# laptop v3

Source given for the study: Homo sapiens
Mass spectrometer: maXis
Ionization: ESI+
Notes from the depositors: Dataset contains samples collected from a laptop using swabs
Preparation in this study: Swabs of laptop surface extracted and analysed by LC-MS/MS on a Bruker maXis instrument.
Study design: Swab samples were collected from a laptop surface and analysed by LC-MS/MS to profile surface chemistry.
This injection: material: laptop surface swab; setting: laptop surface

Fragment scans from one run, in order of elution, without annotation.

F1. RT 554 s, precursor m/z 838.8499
strong (>30%): 362.929 226.952 158.965
medium (5-30%): 837.117 836.616 836.554 835.647 663.610 529.342 469.940 434.885 389.193 344.739 298.147 294.944 294.938 293.179 278.253 265.968 243.954 227.966 227.945 197.991 160.981 160.116 133.103 132.082 62.891

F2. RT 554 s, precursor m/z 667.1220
strong (>30%): 665.499 663.614 663.503 362.923 311.296 283.272 226.953 158.963
medium (5-30%): 665.425 664.815 664.486 611.463 599.733 592.862 569.730 532.309 523.403 481.884 413.291 382.268 333.222 330.197 276.131 239.128 228.961 195.056 185.132 158.986

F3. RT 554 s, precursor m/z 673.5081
strong (>30%): 673.506 671.516 401.944 265.961 226.950 158.964
medium (5-30%): 671.940 671.569 670.512 628.580 628.476 628.117 498.911 401.099 391.250 387.249 385.288 375.252 362.925 361.229 319.180 251.147 245.173 197.980 159.081 136.170 130.013 129.987

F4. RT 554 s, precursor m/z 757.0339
strong (>30%): 757.028 755.522 728.510 728.018 727.512
medium (5-30%): 755.071 755.023 753.570 739.237 732.524 727.718 727.565 725.534 720.520 609.955 501.416 473.312 472.156 466.349 430.924 401.929 365.128 349.745 316.185 284.058 265.959 226.956 197.967

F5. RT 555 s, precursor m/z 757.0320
strong (>30%): 757.032 755.527
medium (5-30%): 754.641 754.571 754.509 754.035 753.616 753.545 743.013 728.690 728.495 728.017 727.509 724.545 692.609 686.482 641.463 628.769 517.389 473.299 469.298 445.192 443.272 421.156 353.190 265.962 261.114 226.955

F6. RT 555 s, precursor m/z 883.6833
strong (>30%): 883.677
medium (5-30%): 881.676 881.659 881.579 855.629 631.425 613.412 609.120 606.374 601.429 599.433 571.355 553.398 539.425 411.968 358.167 350.203 341.200 329.025 289.141 265.959 232.234 218.927 217.118 197.189 165.002 142.947 127.073

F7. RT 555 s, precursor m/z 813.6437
strong (>30%): 813.639 226.951
medium (5-30%): 811.251 811.068 810.702 810.656 810.574 810.085 789.211 729.027 712.536 667.951 615.364 543.370 529.365 529.325 498.384 497.323 485.284 326.062 304.979 283.027 265.963 238.015 211.948 175.119 132.995 129.990

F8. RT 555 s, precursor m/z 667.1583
strong (>30%): 665.608 665.553 665.486 665.440 664.457 663.443 647.114 642.103 610.445 600.452 599.533 383.210 366.144 362.931 359.240 311.295 299.161 296.981 294.935 287.140 283.263 275.203 268.964 227.210 226.952 158.964 128.839 90.013

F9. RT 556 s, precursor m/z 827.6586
strong (>30%): 825.932 825.591 823.149 794.561 793.530 793.042 764.556 757.033 752.406 733.210 727.492 474.327 420.887 379.915 364.977 362.922 314.031 309.999 265.964 226.955 216.927 158.966 150.068
medium (5-30%): 801.189 791.073 790.575 430.916 423.195

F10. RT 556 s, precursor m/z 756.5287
strong (>30%): 756.529
medium (5-30%): 754.620 754.538 753.846 727.501 401.947 365.132 265.957 226.953
weak (<5%): 754.851 752.541 752.313 745.630 738.491 738.154 737.664 730.654 725.021 616.395 537.905 486.983 473.357 469.288 395.245 217.011 178.895 129.985 115.128

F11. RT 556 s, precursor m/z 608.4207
strong (>30%): 608.416 606.461 605.460 226.954
medium (5-30%): 590.057 589.735 571.926 508.476 499.374 473.042 455.174 434.362 362.939 343.223 339.699 320.196 299.003 271.023 270.980 266.955 265.965 221.974 200.946 198.964 197.972 158.968 145.104 135.023

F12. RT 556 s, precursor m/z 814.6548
strong (>30%): 814.647 812.578 226.952
medium (5-30%): 813.049 812.618 812.601 811.576 811.211 810.107 804.180 794.264 794.023 793.726 780.539 776.525 704.965 539.018 499.414 430.911 427.871 404.944 378.947 363.932 324.137 319.186 266.980 265.953 222.157

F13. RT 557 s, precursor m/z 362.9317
strong (>30%): 361.206 274.152 243.100 226.953 196.944 191.066 178.068 166.957 160.968 158.962 158.107 129.990 115.062 97.008 90.973
medium (5-30%): 339.905 339.875 333.214 329.673 328.206 301.100 277.166 269.875 248.080 220.961 161.018 145.099 53.075

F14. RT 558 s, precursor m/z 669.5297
strong (>30%): 669.531 667.467 667.130 666.791 385.234 311.296 226.951
medium (5-30%): 668.007 667.800 667.536 660.402 636.728 601.507 581.385 534.504 414.292 361.235 359.248 359.211 283.262 265.968 265.959 244.986 207.144 197.979 158.963 141.093 90.977

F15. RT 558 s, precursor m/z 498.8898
strong (>30%): 226.952 158.963
medium (5-30%): 496.410 461.321 413.256 409.328 387.347 371.218 362.928 330.074 323.196 296.988 263.959 261.112 231.096 227.954 227.006 191.069 190.053 159.971 142.189 123.118 117.910 90.978
weak (<5%): 365.151 291.989 143.956

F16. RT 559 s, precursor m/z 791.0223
strong (>30%): 757.532 757.027 756.531
medium (5-30%): 789.383 789.037 788.573 788.509 787.565 775.295 771.871 770.852 761.103 758.032 757.402 749.495 712.529 709.406 649.526 574.466 469.919 447.901 431.937 430.915 362.920 277.219 266.985 265.961 226.950

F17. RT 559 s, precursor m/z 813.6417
strong (>30%): 813.639 265.967
medium (5-30%): 812.063 811.575 811.538 811.048 810.070 769.514 759.184 758.543 756.543 741.448 728.505 540.316 473.950 345.211 326.112 315.156 313.013 308.152 253.262 241.102 226.954 215.141 195.109 190.124 181.958 158.971

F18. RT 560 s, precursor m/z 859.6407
strong (>30%): 859.645 857.655 226.951
medium (5-30%): 858.084 857.795 857.524 856.714 856.653 856.609 855.582 794.600 722.522 593.399 585.418 583.178 486.947 469.918 440.037 430.920 377.918 362.935 312.060 270.087 265.964 231.104 173.150 129.987 79.044

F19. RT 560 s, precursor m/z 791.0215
strong (>30%): 757.030 756.526
medium (5-30%): 789.486 789.040 788.566 787.578 758.046 757.531 756.806 755.517 745.513 727.529 586.972 556.037 555.320 537.932 430.903 362.930 226.948 225.080 200.949 158.966
weak (<5%): 760.552 658.469 386.982 304.990 243.122 217.126

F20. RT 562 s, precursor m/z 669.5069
strong (>30%): 669.508 667.469 667.124 666.791 311.289 239.125 158.965
medium (5-30%): 667.977 667.577 665.489 602.405 575.393 415.256 414.284 403.276 386.299 385.242 360.209 345.208 341.299 283.260 265.963 236.982 197.974 184.981 184.130 135.000 129.994

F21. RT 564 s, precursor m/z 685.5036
strong (>30%): 685.500 401.230
medium (5-30%): 683.543 682.975 682.826 682.568 681.925 666.789 652.439 643.232 640.784 628.435 570.803 547.502 431.272 403.245 402.234 399.216 396.888 389.263 377.231 371.210 362.921 361.231 347.216 295.178 226.949 158.963

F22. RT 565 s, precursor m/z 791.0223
strong (>30%): 757.536 757.027 756.527
medium (5-30%): 788.576 787.571 758.536 758.036 265.970 226.950
weak (<5%): 789.142 789.076 788.214 787.041 777.038 760.562 759.543 747.470 630.264 522.920 498.897 488.877 474.932 453.206 430.913 379.294 352.903 278.929 158.962

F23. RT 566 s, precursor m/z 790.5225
strong (>30%): 757.533 757.028 756.529
medium (5-30%): 787.571 759.032 758.103 758.024 362.925 265.960 226.949 158.963
weak (<5%): 788.684 788.193 786.521 768.995 763.314 759.254 758.533 757.630 756.368 741.883 627.831 566.349 521.421 430.909 317.936 252.878 243.942

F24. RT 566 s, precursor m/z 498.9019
strong (>30%): 226.952 158.966
medium (5-30%): 497.318 496.453 496.391 496.320 496.285 439.373 437.238 385.294 365.283 365.139 362.919 295.970 295.109 294.937 265.964 245.145 227.950 184.896 180.109 161.023 159.965 145.960 129.989 90.979 86.873 58.958

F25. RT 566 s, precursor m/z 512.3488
strong (>30%): 512.348
medium (5-30%): 510.445 510.351 510.270 509.296 508.793 506.669 474.313 471.342 470.358 469.364 381.789 369.977 311.084 305.981 265.959 237.968 224.883 203.061 191.063 158.960 129.983 65.926

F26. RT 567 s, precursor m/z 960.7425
strong (>30%): 960.733 226.951
medium (5-30%): 958.926 958.735 958.687 957.740 957.691 938.262 871.651 859.091 722.516 668.432 647.420 645.487 559.226 533.413 430.916 367.251 360.133 306.096 278.176 252.887 250.107 216.924 212.773 159.189 155.956 129.987

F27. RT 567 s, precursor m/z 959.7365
strong (>30%): 959.732 957.671 226.953
medium (5-30%): 958.224 958.107 957.740 955.716 894.002 873.103 788.098 757.513 499.362 477.028 443.254 430.906 423.133 385.298 385.177 362.929 309.165 289.912 289.176 283.103 242.936 226.977 159.969 158.963 107.967

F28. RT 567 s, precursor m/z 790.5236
strong (>30%): 757.531 757.029 756.526
medium (5-30%): 788.068 787.562 760.071 758.538 758.034 757.252 755.784 750.627 744.516 498.907 362.928 320.131 313.044 265.975 243.947 226.952
weak (<5%): 759.046 758.281 749.630 717.548 667.122 514.867 428.006 371.240 104.030

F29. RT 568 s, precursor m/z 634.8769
strong (>30%): 226.949 158.964
medium (5-30%): 633.193 632.501 632.446 598.422 553.410 535.330 529.361 509.323 499.372 442.940 436.348 429.286 362.242 335.344 321.143 293.124 277.172 243.945 223.118 209.212 209.120 141.169 129.987 90.977 82.870 70.963

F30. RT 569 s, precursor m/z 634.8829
strong (>30%): 226.951 158.962
medium (5-30%): 632.397 631.492 631.442 613.399 601.431 589.427 567.641 532.829 499.370 363.938 319.192 311.287 301.928 284.275 265.961 253.021 229.050 228.956 227.946 226.993 226.870 207.043 196.104 186.147 128.105 90.989

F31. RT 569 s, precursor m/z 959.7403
strong (>30%): 959.733 420.882 226.952
medium (5-30%): 957.719 957.668 939.601 934.956 854.613 792.569 710.522 702.857 701.434 686.530 634.858 566.904 566.874 465.218 362.923 334.208 333.158 303.159 301.217 291.104 268.957 265.961 175.042 158.967 129.993

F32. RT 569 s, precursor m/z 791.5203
strong (>30%): 757.531 757.029 756.524
medium (5-30%): 789.581 788.593 758.527 758.023 754.515 749.010 567.769 430.916 226.951 158.960
weak (<5%): 789.856 787.550 760.519 758.655 757.671 756.623 755.887 751.579 624.759 562.904 446.891 423.308 401.935 218.926 129.987

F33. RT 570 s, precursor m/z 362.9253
strong (>30%): 226.951 158.966
medium (5-30%): 361.296 361.240 360.907 360.189 343.270 342.401 340.924 317.213 309.823 302.160 276.881 269.874 243.066 241.939 228.091 227.953 225.107 187.945 167.072 166.066 145.914 104.992 92.129 90.978 82.099 65.068

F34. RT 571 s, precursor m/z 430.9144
strong (>30%): 226.950 158.964
medium (5-30%): 428.435 428.305 409.948 401.353 390.960 382.202 365.181 363.087 362.924 362.261 312.303 311.293 297.005 294.931 291.197 249.156 248.902 227.953 220.970 204.178 180.107 162.995 129.130 128.922 106.073 90.977

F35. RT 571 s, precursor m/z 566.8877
strong (>30%): 226.953 158.962
medium (5-30%): 565.385 565.045 563.505 563.406 522.294 490.288 431.920 365.124 335.035 294.928 283.275 282.298 273.174 272.252 228.028 227.958 227.033 226.886 206.009 202.913 189.021 182.009 154.821 141.162 108.054 90.972

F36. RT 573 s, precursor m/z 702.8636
strong (>30%): 226.951 158.965
medium (5-30%): 701.137 700.963 670.935 637.477 593.246 431.263 430.915 428.081 363.927 362.924 359.078 298.922 294.941 273.184 252.874 244.949 228.963 228.161 227.961 218.900 196.141 160.114 158.990 130.004 129.988 90.976

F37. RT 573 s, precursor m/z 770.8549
strong (>30%): 226.952 158.965
medium (5-30%): 768.564 737.005 566.886 498.901 497.829 430.910 362.929 294.940 265.959 262.254 227.959 219.037 218.841 196.991 176.980 159.968 90.973
weak (<5%): 755.436 363.938 363.227 343.245 329.247 302.987 298.908 233.122 120.092

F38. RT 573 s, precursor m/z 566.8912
strong (>30%): 226.952 158.965
medium (5-30%): 563.484 514.805 508.234 436.974 362.937 360.874 329.237 320.182 311.295 310.330 310.301 309.327 299.305 294.942 230.993 200.949 191.033 180.946 162.942 150.917 146.925 144.812 139.151 90.976 54.020 53.033

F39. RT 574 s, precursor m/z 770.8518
strong (>30%): 226.950 158.965
medium (5-30%): 704.204 585.351 430.915 362.924 294.943 267.157 262.249 233.119 227.953 226.826 216.919 144.130 63.891
weak (<5%): 735.720 638.077 632.436 602.414 570.931 566.910 566.881 436.041 389.851 321.128 301.152 259.189 160.973

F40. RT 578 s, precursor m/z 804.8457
strong (>30%): 566.890 430.912 362.927 226.951 158.963
medium (5-30%): 770.844 719.343 703.881 702.858 634.866 605.876 498.896 431.927 363.931 327.040 294.937 287.000 228.954 215.109 49.033
weak (<5%): 771.565 749.405 748.981 704.397 432.931 295.947 227.951 88.939

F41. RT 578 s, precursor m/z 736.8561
strong (>30%): 430.916 362.925 226.951
medium (5-30%): 702.862 634.879 566.891 498.903 294.937 158.962
weak (<5%): 733.321 720.447 701.950 701.487 673.389 500.908 474.875 432.919 363.937 362.858 297.141 252.961 244.233 192.078 170.863 138.036 115.903 90.977 62.913

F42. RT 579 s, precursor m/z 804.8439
strong (>30%): 430.913 362.923 226.951
medium (5-30%): 770.848 710.310 703.358 702.855 660.905 635.880 634.873 625.221 568.897 566.950 566.888 499.906 498.904 487.407 431.913 431.447 430.816 352.770 327.293 228.951 158.965
weak (<5%): 605.907 259.989 227.950 203.054

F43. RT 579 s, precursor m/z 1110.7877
strong (>30%): 838.835 702.865 634.882 498.900 430.911 362.924 226.950 158.963
medium (5-30%): 1110.787 1077.299 1042.808 1017.257 1013.756 975.824 974.797 941.815 906.821 839.837 839.336 770.847 733.573 662.675 635.015 566.880 430.065 376.959 367.243 360.721

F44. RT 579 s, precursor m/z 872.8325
strong (>30%): 430.916 362.926 226.950
medium (5-30%): 871.086 869.619 854.428 838.825 805.467 770.841 732.362 703.854 702.862 573.217 566.887 543.926 498.900 432.861 431.909 392.931 294.936 286.991 269.133 265.972 227.948 223.739 158.966 142.946 90.974

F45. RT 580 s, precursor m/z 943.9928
strong (>30%): 943.981 879.490 430.917 226.953 158.959
medium (5-30%): 941.701 941.635 797.685 785.795 699.457 638.519 634.854 608.873 582.847 566.892 498.908 447.312 445.011 444.876 435.170 362.931 337.102 310.895 308.962 294.942 265.955 220.241 216.971

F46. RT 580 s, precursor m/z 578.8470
strong (>30%): 306.893 226.951 158.964
medium (5-30%): 576.833 575.511 543.376 537.786 375.814 358.701 324.190 310.878 308.886 307.903 305.686 277.106 266.900 264.907 263.261 260.890 253.095 240.879 239.899 238.908 220.908 195.239 174.990 135.951 122.079

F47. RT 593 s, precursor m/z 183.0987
strong (>30%): 141.960 113.965 97.969
medium (5-30%): 169.002 164.073 159.977 158.957 150.961 144.044 143.934 140.959 137.957 129.958 128.942 127.032 126.972 126.960 118.964 118.943 116.973 112.953 111.945 104.109 100.931 98.966 98.935 96.972 50.967
